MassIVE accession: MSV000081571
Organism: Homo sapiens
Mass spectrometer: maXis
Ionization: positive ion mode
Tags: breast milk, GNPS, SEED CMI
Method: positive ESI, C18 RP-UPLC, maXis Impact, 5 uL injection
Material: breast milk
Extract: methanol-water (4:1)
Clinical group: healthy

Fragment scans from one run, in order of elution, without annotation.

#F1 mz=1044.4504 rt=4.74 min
132.0757: 282
136.0765: 560
183.1484: 308
185.1274: 407
197.1261: 254
211.1427: 244
226.1175: 934
226.1524: 320
230.1176: 242
233.1269: 238
243.1104: 258
243.1450: 268
280.1651: 336
298.1785: 196
298.2101: 387
323.1699: 363
332.1595: 216
354.1792: 1000
355.1746: 202
395.2648: 226
426.2402: 321
436.2588: 313
453.2446: 361
572.8310: 255
661.3762: 215
729.3972: 195
740.3766: 207
784.9453: 235
812.4498: 191
862.4802: 355
874.5591: 199
889.5228: 325
890.0508: 197
890.5308: 216
905.4852: 203
1038.6289: 245

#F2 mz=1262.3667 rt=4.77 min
183.1493: 537
211.1440: 444
217.1316: 298
226.1180: 1000
240.1749: 190
245.1281: 370
268.1649: 620
282.1824: 321
318.1488: 224
339.2326: 214
340.1588: 305
367.2350: 392
397.2167: 279
410.2388: 485
411.2477: 211
436.2513: 197
437.2191: 198
445.2351: 202
452.3210: 192
454.2484: 268
465.2136: 329
473.2429: 478
566.3250: 380
578.3061: 282
671.4025: 187
683.3583: 244
777.4794: 204
874.8053: 191
973.5001: 295
974.0096: 359
1071.5624: 489
1072.0618: 561
1072.5836: 390
1073.0812: 224
1143.6448: 285
1200.3488: 226

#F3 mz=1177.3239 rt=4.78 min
183.1485: 230
211.1428: 380
217.1353: 276
226.1194: 1000
227.1241: 316
245.1283: 303
268.1648: 652
282.1818: 206
299.2032: 192
318.1464: 203
324.2293: 172
340.1676: 269
367.2333: 488
410.2386: 661
436.2598: 198
437.2190: 333
453.2516: 254
465.2152: 249
473.2419: 309
480.3129: 276
566.3314: 656
578.2966: 391
683.3692: 191
965.0991: 242
973.4997: 323
974.0007: 355
974.5020: 229
975.5499: 245
1022.5543: 195
1071.5549: 725
1072.0568: 479
1072.5723: 488
1073.0698: 300
1073.5571: 176
1128.6080: 180
1143.6346: 207

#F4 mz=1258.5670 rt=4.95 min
110.0715: 113
183.1491: 241
198.1253: 168
211.1446: 325
226.1190: 1000
227.1185: 223
257.1206: 112
323.1704: 251
324.2299: 129
327.1642: 246
339.2031: 160
388.1661: 129
408.2636: 144
422.2378: 129
436.2566: 587
437.2621: 140
440.2503: 133
444.2390: 114
470.2423: 223
511.2898: 301
512.2899: 106
596.3714: 124
598.2982: 283
599.3076: 106
624.3710: 196
625.3665: 124
640.3768: 225
660.3447: 146
697.3702: 152
946.5397: 158
947.5353: 104
997.2344: 102
997.5745: 100
1016.0723: 149
1059.6130: 145
1060.6151: 128

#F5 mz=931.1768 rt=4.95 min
86.0975: 137
101.0726: 113
110.0714: 100
120.0805: 122
129.1011: 99
138.0526: 118
183.1488: 443
197.1284: 142
198.1235: 202
199.1063: 177
211.1432: 369
217.1328: 146
226.1178: 1000
227.1222: 120
245.1289: 138
282.1783: 102
309.1574: 112
323.1710: 327
325.1877: 99
327.1613: 110
339.2047: 155
354.1766: 326
436.2541: 245
440.2576: 121
448.2276: 96
453.2444: 211
470.2459: 138
507.2249: 213
511.2906: 143
533.3014: 117
598.2953: 110
624.3804: 196
625.3770: 119
631.3743: 107
698.3745: 147
905.4854: 111

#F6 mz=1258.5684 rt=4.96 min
115.0852: 111
183.1474: 334
184.1556: 88
198.1238: 151
211.1430: 260
226.1177: 1000
226.1568: 155
227.1214: 113
245.1290: 80
268.1637: 99
309.1526: 86
323.1717: 278
327.1693: 160
339.2018: 157
396.2233: 73
408.2672: 132
436.2532: 524
437.2571: 120
438.2589: 99
440.2480: 104
470.2435: 159
484.7887: 83
507.2209: 81
511.2853: 214
598.3003: 127
624.3673: 260
640.3743: 137
640.8800: 74
697.3722: 134
893.4781: 103
946.5305: 90
997.5616: 96
997.8937: 95
1059.6113: 141
1060.6246: 72
1205.3535: 71

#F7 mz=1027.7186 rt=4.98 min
110.0704: 80
183.1479: 321
198.1238: 170
211.1420: 347
226.1175: 1000
226.1508: 138
243.1436: 84
257.1245: 78
260.1040: 102
309.1566: 129
323.1676: 279
325.1899: 80
327.1663: 95
339.2035: 96
354.1762: 146
356.1870: 79
408.2603: 92
421.2785: 77
436.2498: 202
437.2618: 90
440.2468: 92
448.2308: 73
453.2438: 81
470.2512: 113
484.7902: 82
507.2245: 163
511.2844: 115
598.2993: 163
624.3674: 184
625.3737: 112
687.3788: 143
697.3706: 157
753.4417: 74
905.4839: 92
946.5200: 100
1015.8116: 79

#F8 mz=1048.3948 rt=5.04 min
115.0849: 111
169.1340: 106
183.1482: 431
197.1282: 130
198.1256: 192
211.1447: 320
212.1023: 108
226.1182: 1000
226.1519: 113
227.1217: 116
242.1478: 105
280.1665: 117
282.1821: 108
323.1695: 229
325.1855: 106
327.1699: 150
339.2048: 107
354.1763: 231
436.2628: 158
437.2565: 93
438.3135: 92
440.2459: 92
453.2414: 92
466.2446: 104
470.2460: 134
511.2874: 103
533.3118: 99
598.3044: 172
606.3661: 93
624.3700: 190
697.3788: 94
721.4128: 106
862.4765: 121
863.4871: 94
889.5271: 112
946.5396: 170

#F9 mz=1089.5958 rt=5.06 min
110.0697: 135
136.0740: 238
169.1328: 127
183.1480: 484
197.1291: 134
198.1230: 149
211.1439: 344
226.1186: 1000
226.1533: 167
227.1217: 148
245.1262: 155
261.1225: 127
268.1670: 131
309.1558: 185
318.1430: 175
323.1721: 144
324.2278: 137
354.1807: 177
410.2392: 172
426.2320: 107
436.2531: 306
437.2224: 113
437.2591: 152
452.2892: 105
453.2454: 162
473.2394: 147
487.2832: 115
507.2204: 169
552.3166: 106
578.3038: 119
598.2988: 129
624.3704: 171
697.3677: 135
862.4771: 130
889.5490: 141
1059.6309: 114

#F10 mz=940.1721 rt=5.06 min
110.0719: 136
115.0867: 114
169.1319: 123
183.1488: 453
184.1535: 99
198.1217: 180
200.1389: 95
211.1448: 422
212.1411: 112
217.1330: 98
226.1181: 1000
233.1358: 91
245.1256: 121
280.1647: 129
282.1819: 86
286.1390: 111
309.1553: 130
323.1687: 292
325.1840: 124
327.1653: 139
339.2031: 117
354.1767: 305
408.2602: 89
436.2549: 217
437.2582: 92
440.2528: 92
453.2429: 150
466.2453: 86
507.2261: 178
511.2885: 285
533.3046: 97
598.2941: 153
624.3730: 188
640.3762: 112
697.3729: 119
905.4833: 105

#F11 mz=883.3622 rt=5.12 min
110.0694: 167
115.0864: 181
120.0789: 105
159.0927: 99
169.1317: 106
183.1490: 459
197.1295: 92
198.1249: 153
199.1082: 92
200.1408: 85
211.1418: 321
217.1328: 115
226.1174: 1000
226.1548: 139
227.1040: 126
227.1187: 165
228.1337: 85
233.1274: 82
245.1290: 96
323.1694: 261
327.1672: 111
340.1619: 90
341.1818: 122
344.1925: 99
408.2586: 89
436.2551: 148
452.2852: 132
453.2469: 113
470.2408: 82
507.2231: 174
509.3044: 94
511.2818: 90
598.3044: 128
606.3569: 93
624.3714: 115
753.4581: 77

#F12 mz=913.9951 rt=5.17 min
110.0704: 245
159.0941: 143
169.1353: 158
183.1483: 506
184.1517: 104
197.1290: 143
198.1252: 118
203.1207: 107
211.1438: 453
217.1348: 121
226.1184: 1000
226.1553: 126
308.1950: 109
323.1736: 333
327.1637: 219
328.1690: 135
354.1795: 213
396.2184: 142
408.2236: 105
408.2597: 144
436.2498: 143
440.2476: 105
444.2365: 107
452.2808: 107
453.2458: 173
484.7906: 106
507.2280: 141
511.2876: 221
552.3157: 109
565.3093: 112
598.3006: 191
624.3710: 200
625.3743: 137
640.3739: 188
697.3663: 182
753.4444: 198

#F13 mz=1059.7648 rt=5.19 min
110.0714: 158
129.1032: 117
155.1184: 105
169.1305: 159
183.1484: 264
197.1258: 256
198.1272: 249
203.1203: 275
211.1455: 519
217.1352: 144
226.1198: 1000
226.1534: 213
233.1229: 108
239.1148: 119
245.1280: 114
260.1104: 130
268.1620: 166
282.1819: 165
323.1693: 583
324.2239: 145
327.1770: 104
340.1946: 109
354.1753: 466
408.2600: 125
410.2390: 111
436.2501: 124
437.2661: 113
440.2479: 181
448.2275: 133
453.2460: 210
454.2498: 114
511.2858: 214
552.3115: 121
572.3265: 107
624.3773: 257
862.4811: 149

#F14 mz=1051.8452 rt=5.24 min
101.0690: 107
110.0695: 210
155.1181: 151
169.1327: 217
183.1481: 632
197.1271: 207
198.1230: 224
203.1208: 394
211.1442: 544
217.1335: 110
226.1184: 1000
227.1206: 158
231.1129: 150
252.1059: 111
282.1856: 145
309.1555: 134
323.1700: 290
324.2279: 129
327.1647: 219
339.2031: 149
354.1798: 200
365.2050: 116
408.2607: 183
426.2332: 108
436.2584: 213
453.2435: 199
507.2184: 182
511.2904: 201
572.3224: 135
598.3086: 207
624.3738: 255
697.3646: 196
836.5367: 146
862.4847: 160
905.4861: 125
946.5306: 114

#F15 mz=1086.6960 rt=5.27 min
110.0714: 344
120.0797: 145
169.1315: 218
183.1472: 726
197.1275: 143
198.1234: 232
211.1442: 550
226.1178: 1000
245.1270: 164
257.1234: 230
268.1288: 428
268.1623: 193
280.1635: 152
286.1399: 419
309.1547: 234
323.1690: 291
324.1726: 144
325.1861: 151
327.1649: 307
339.2021: 159
371.2247: 158
381.2126: 344
399.2221: 267
408.2560: 152
436.2500: 348
453.2435: 148
470.2476: 154
507.2179: 163
511.2881: 245
512.2919: 139
572.3257: 149
598.3063: 240
624.3721: 265
697.3660: 222
862.4786: 175
1059.6152: 258

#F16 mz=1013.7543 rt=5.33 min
101.0732: 173
115.0875: 143
136.0751: 194
183.1491: 408
198.1238: 189
211.1434: 399
212.1484: 118
226.1184: 1000
227.1198: 120
233.1266: 120
243.1439: 119
252.1085: 233
260.1092: 203
261.1248: 126
268.1651: 129
309.1553: 190
323.1703: 247
327.1670: 151
339.2016: 176
354.1823: 208
367.2357: 146
410.2386: 225
436.2554: 232
448.2354: 170
453.2464: 192
470.2397: 165
473.2323: 157
487.2768: 158
566.3286: 151
578.3008: 121
598.2980: 133
624.3696: 169
776.4624: 139
812.4410: 169
862.4608: 144
889.5560: 132

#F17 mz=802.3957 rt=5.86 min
111.0848: 39
140.0727: 30
167.0212: 44
184.0753: 47
214.1549: 29
216.1353: 36
220.0391: 297
221.0370: 58
226.1205: 91
240.1027: 30
250.0453: 115
261.1237: 38
263.2353: 54
268.0546: 76
324.0022: 43
335.2566: 42
337.2748: 1000
338.2766: 303
339.2785: 86
350.1420: 31
370.7547: 30
388.9008: 33
393.2284: 33
422.2388: 51
438.1846: 32
447.1752: 38
453.2520: 40
466.1718: 31
484.7997: 43
556.3076: 134
604.3395: 31
630.9711: 31
698.9385: 36
699.4127: 31
767.4037: 70
802.3885: 30

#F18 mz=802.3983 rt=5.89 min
105.1111: 48
134.0605: 44
143.0469: 51
149.0742: 35
161.1345: 42
183.1385: 40
184.0707: 44
220.0342: 432
221.0416: 68
250.0431: 64
294.1780: 35
310.1347: 35
337.2737: 1000
338.2756: 246
339.2816: 50
349.1854: 42
387.2143: 41
391.2848: 42
406.8684: 36
414.9331: 37
450.1128: 38
461.3064: 45
466.1277: 63
476.2467: 36
478.2930: 72
495.0347: 35
503.0111: 42
533.3112: 38
538.9936: 41
556.2990: 116
565.7956: 40
603.3268: 57
603.5424: 55
604.3235: 68
606.5090: 50
802.3894: 46

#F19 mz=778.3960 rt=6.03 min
132.0787: 42
157.0954: 38
167.0280: 42
173.1198: 37
178.0157: 45
180.1159: 41
184.0729: 71
187.1404: 41
188.0838: 45
220.0389: 203
245.1257: 39
246.9614: 37
268.0580: 69
305.9333: 58
309.0398: 47
313.2747: 1000
314.2758: 128
321.1923: 43
330.1825: 36
366.2278: 35
378.1771: 37
386.7227: 36
410.8323: 35
420.9407: 38
433.8214: 46
464.2412: 55
466.1344: 55
466.5642: 60
526.3098: 43
532.3058: 96
609.9544: 45
610.9587: 39
664.8538: 49
669.1263: 38
697.5293: 43
728.9827: 38

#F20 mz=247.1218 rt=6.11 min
138.9904: 95
146.9970: 219
179.0894: 87
190.9900: 112
193.0740: 112
211.0995: 81
229.1113: 151
229.1362: 76
230.1175: 95
247.1211: 1000

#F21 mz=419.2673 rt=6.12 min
131.0294: 25
211.0998: 159
229.1098: 198
230.1188: 38
247.1204: 717
248.1238: 82
265.1325: 1000
266.1344: 169
283.1410: 150
284.1430: 23
401.2515: 50
419.2629: 25

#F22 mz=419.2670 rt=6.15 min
129.0573: 37
134.0228: 35
140.9973: 42
142.9640: 40
171.9811: 65
175.0223: 52
177.0400: 43
178.1673: 39
181.0321: 42
190.9605: 36
204.9947: 37
211.0963: 92
213.9753: 48
229.1105: 149
230.1219: 48
239.1659: 40
246.0887: 44
247.1204: 507
247.1724: 37
248.1253: 98
252.1227: 37
259.1490: 40
265.1324: 1000
266.1355: 131
283.1461: 149
303.0811: 41
320.8306: 42
324.0423: 51
325.1562: 35
326.1611: 46
361.2337: 39
376.0380: 37
398.8178: 41
401.2601: 46
415.0312: 38

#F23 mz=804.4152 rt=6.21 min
121.1027: 65
149.1357: 64
167.0825: 65
184.0731: 162
199.1740: 56
220.0387: 461
221.0391: 59
250.0495: 57
253.0124: 55
282.1901: 57
339.2906: 1000
339.3588: 83
340.2906: 273
341.2884: 74
342.0906: 61
351.0607: 62
373.0703: 61
410.3119: 52
410.8494: 71
422.2325: 61
436.2649: 81
437.1476: 82
445.2328: 56
482.2209: 61
483.9430: 54
542.3118: 57
559.3730: 56
581.6211: 60
586.7769: 79
587.0245: 55
611.3528: 52
642.6564: 52
653.0291: 62
686.9689: 54
725.4407: 62
759.0596: 61

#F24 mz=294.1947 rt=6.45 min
81.0107: 45
91.0566: 39
93.0681: 49
95.0874: 103
98.9763: 37
100.9907: 52
109.0708: 34
112.0245: 40
112.9887: 93
116.9892: 57
123.1154: 30
130.9996: 195
134.9977: 105
137.0079: 28
147.1186: 36
149.0121: 355
167.0217: 467
168.0242: 102
182.0903: 28
183.1720: 49
185.0321: 38
219.1701: 38
223.0487: 118
232.9577: 39
239.1358: 106
240.1347: 39
241.0627: 31
255.1061: 32
257.1410: 296
257.2124: 48
261.2235: 27
265.1774: 30
275.1524: 1000
275.3307: 31
276.1041: 27
276.1551: 74

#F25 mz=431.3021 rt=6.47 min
109.0992: 110
112.9996: 65
113.0263: 65
123.1322: 63
131.0019: 527
132.0033: 74
149.0115: 229
167.0224: 566
168.0244: 67
183.1692: 163
185.0295: 136
190.0357: 89
203.1113: 276
212.1172: 68
223.0486: 978
239.1306: 108
240.1309: 72
248.9911: 68
257.1449: 457
257.2115: 174
258.2190: 185
275.1511: 1000
276.1544: 134
293.1626: 333
294.1701: 213
294.1941: 523
294.6902: 109
311.1687: 79
313.1696: 158
327.1796: 116
331.1792: 560
332.1736: 128
335.1755: 82
345.2024: 132
349.1878: 560
350.1930: 108

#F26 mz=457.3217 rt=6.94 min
239.1310: 129
257.1432: 196
258.1440: 35
275.1521: 1000
276.1547: 147
277.1574: 30
277.1855: 55
293.1630: 469
294.1660: 63
311.1761: 65

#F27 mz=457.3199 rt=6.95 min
239.1317: 166
257.1419: 198
258.1449: 48
275.1527: 1000
276.1544: 139
277.1850: 88
293.1617: 455
294.1701: 57
311.1733: 63
353.2047: 27

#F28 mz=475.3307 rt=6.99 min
140.9907: 26
152.0255: 24
155.0323: 24
170.1064: 23
174.1700: 25
196.0091: 28
197.0306: 26
228.0851: 22
239.1295: 126
253.0472: 22
255.1011: 29
257.1412: 358
258.1437: 45
258.8939: 24
265.8917: 22
271.1082: 26
273.2228: 26
275.1536: 1000
276.1553: 189
277.3286: 28
291.1174: 55
292.3031: 23
293.1628: 563
294.1602: 24
311.1765: 48
316.1937: 30
318.9884: 22
320.9886: 25
335.1998: 28
341.1955: 27
353.1956: 37
402.0874: 23
430.9406: 22
439.3161: 34
473.3477: 24
475.3355: 31

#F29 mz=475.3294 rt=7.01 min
145.0255: 28
167.0188: 30
181.0517: 32
186.0065: 24
187.0262: 28
197.0346: 25
210.1029: 33
224.1064: 30
239.1310: 140
240.1411: 36
257.1411: 311
258.1416: 59
273.1130: 34
275.1519: 1000
275.1969: 36
276.1586: 109
293.1649: 305
294.1675: 63
295.1716: 27
304.6797: 28
311.1747: 74
313.2043: 32
318.9818: 31
345.1991: 24
395.0290: 34
407.2875: 36
413.8260: 26
419.0360: 28
420.1869: 37
439.3124: 27
440.7345: 36
452.2021: 28
456.9958: 24
457.3256: 32
458.3393: 24

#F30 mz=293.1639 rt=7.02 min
83.0492: 39
106.0748: 31
119.0862: 39
132.9609: 42
158.9245: 30
165.1272: 31
188.1242: 36
206.9087: 37
212.0690: 37
214.9164: 35
232.1270: 30
234.8684: 33
239.1299: 318
240.1291: 30
247.1431: 30
257.1398: 335
258.1499: 54
275.1531: 1000
276.1573: 196
277.1657: 37
293.1620: 487
